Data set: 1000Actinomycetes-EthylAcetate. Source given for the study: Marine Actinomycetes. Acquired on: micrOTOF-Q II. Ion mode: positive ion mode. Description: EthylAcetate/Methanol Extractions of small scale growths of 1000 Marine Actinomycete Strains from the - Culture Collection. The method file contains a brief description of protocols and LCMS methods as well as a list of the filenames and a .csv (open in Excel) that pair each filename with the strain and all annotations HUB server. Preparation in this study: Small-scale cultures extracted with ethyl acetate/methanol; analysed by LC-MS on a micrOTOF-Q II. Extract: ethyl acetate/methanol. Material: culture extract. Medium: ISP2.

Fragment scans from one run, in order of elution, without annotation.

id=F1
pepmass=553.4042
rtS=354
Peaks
(263.2001, 5) (313.1847, 100) (314.1853, 13) (315.1811, 3)

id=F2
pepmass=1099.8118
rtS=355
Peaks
(263.1997, 2) (313.1841, 41) (314.1853, 5) (315.1807, 1) (553.3932, 100)
(554.3951, 32) (555.3928, 9) (556.3946, 2) (569.3804, 5) (570.3842, 2)

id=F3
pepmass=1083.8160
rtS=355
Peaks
(263.2000, 2) (313.1843, 49) (314.1855, 6) (315.1809, 2) (553.3929, 100)
(554.3956, 35) (555.3934, 11) (556.3927, 2)

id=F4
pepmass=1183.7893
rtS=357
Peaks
(226.9492, 2) (362.9279, 3) (430.9072, 2) (553.3934, 4) (569.3841, 100)
(570.3885, 28) (571.3862, 12) (572.3895, 2)

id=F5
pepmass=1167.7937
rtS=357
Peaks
(263.1988, 2) (313.1827, 29) (314.1856, 3) (430.9142, 3) (553.3903, 100)
(554.3931, 30) (555.3916, 8) (556.3936, 2) (569.3815, 12) (570.3915, 4)

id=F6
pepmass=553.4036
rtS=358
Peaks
(263.2004, 5) (312.1730, 1) (313.1844, 100) (314.1853, 12) (315.1809, 3)

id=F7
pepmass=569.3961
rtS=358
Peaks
(401.1949, 100)

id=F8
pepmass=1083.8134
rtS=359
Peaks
(263.1983, 2) (313.1838, 42) (314.1849, 5) (315.1824, 1) (553.3931, 100)
(554.3950, 31) (555.3918, 8) (556.3961, 1)

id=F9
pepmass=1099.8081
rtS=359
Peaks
(263.1997, 1) (313.1837, 39) (314.1853, 5) (315.1807, 1) (553.3925, 100)
(554.3943, 31) (555.3914, 9) (556.3954, 2) (569.3816, 6) (570.3831, 2)

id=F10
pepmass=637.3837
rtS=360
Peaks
(226.9516, 4) (401.1984, 2) (569.3841, 100) (570.3884, 35) (571.3870, 12)
(572.4031, 2)

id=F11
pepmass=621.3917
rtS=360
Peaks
(263.1990, 9) (313.1817, 79) (314.1828, 20) (315.1801, 6) (553.3892, 100)
(554.3912, 42) (555.3891, 10)

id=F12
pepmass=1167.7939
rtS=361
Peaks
(226.9527, 15) (313.1837, 22) (314.1812, 7) (362.9270, 12) (430.9135, 11)
(553.3895, 100) (554.3936, 36) (555.3968, 10) (569.3785, 29) (570.3802, 9)

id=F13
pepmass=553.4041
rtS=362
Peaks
(263.2001, 5) (312.1744, 1) (313.1844, 100) (314.1848, 14) (315.1805, 4)

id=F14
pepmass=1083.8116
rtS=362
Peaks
(263.2006, 2) (313.1833, 36) (314.1841, 5) (315.1811, 1) (553.3916, 100)
(554.3935, 30) (555.3923, 7) (556.3961, 2) (569.3850, 1)

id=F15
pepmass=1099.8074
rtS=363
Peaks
(263.1985, 1) (313.1833, 32) (314.1842, 5) (315.1804, 1) (553.3912, 100)
(554.3931, 29) (555.3937, 8) (556.3975, 2) (569.3810, 5) (570.3827, 2)

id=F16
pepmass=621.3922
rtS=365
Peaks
(312.1745, 4) (313.1815, 68) (314.1816, 15) (553.3886, 100) (554.3915, 31)
(555.3966, 7)

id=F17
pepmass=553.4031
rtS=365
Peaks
(263.1994, 5) (264.2023, 1) (312.1754, 6) (313.1848, 100) (314.1856, 13)
(315.1815, 4)

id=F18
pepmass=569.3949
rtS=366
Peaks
(158.9592, 1) (226.9516, 2) (313.1840, 5) (314.1891, 1) (327.2006, 5)
(328.1963, 2) (329.1873, 1) (401.1988, 2) (567.4089, 5) (569.3865, 100)

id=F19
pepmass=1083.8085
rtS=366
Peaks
(263.2017, 1) (312.1745, 1) (313.1835, 29) (314.1852, 4) (315.1809, 1)
(553.3925, 100) (554.3934, 27) (555.3939, 8) (556.3997, 1) (569.3867, 2)

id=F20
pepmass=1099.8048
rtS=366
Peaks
(313.1833, 31) (314.1843, 5) (315.1870, 2) (553.3923, 100) (554.3933, 32)
(555.3940, 10) (567.4074, 7) (568.4078, 4) (569.3849, 8) (570.3843, 2)

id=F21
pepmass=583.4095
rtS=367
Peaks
(401.1974, 9) (497.2890, 4) (580.4391, 4) (581.3747, 4) (583.4019, 100)

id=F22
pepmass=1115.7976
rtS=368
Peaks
(226.9533, 7) (313.1814, 16) (362.9293, 9) (553.3908, 49) (554.3938, 18)
(555.3884, 7) (567.4045, 10) (569.3835, 100) (570.3896, 32) (571.3973, 8)

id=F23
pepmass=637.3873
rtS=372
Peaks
(158.9627, 9) (226.9549, 38) (327.2026, 6) (567.4056, 15) (568.4124, 10)
(569.3860, 100) (570.3928, 30) (571.3865, 12)

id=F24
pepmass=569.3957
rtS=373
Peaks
(226.9534, 4) (313.1828, 13) (314.1892, 3) (315.1866, 2) (327.1990, 13)
(328.2040, 4) (329.1880, 2) (401.2049, 2) (567.4100, 14) (569.3880, 100)

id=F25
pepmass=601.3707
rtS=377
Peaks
(226.9544, 85) (329.1747, 67) (537.3930, 100)

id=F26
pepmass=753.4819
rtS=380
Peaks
(585.2725, 100)

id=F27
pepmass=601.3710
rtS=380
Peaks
(433.1691, 69) (537.4019, 100)

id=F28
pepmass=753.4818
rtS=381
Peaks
(585.2859, 100) (586.2957, 60)

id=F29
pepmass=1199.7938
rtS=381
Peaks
(553.3918, 1) (601.3600, 2) (753.4533, 1) (754.4719, 1) (921.5790, 2)
(1197.7635, 7) (1199.7782, 100)

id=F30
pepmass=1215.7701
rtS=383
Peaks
(226.9577, 38) (430.9068, 32) (753.4902, 28) (1213.7266, 100)
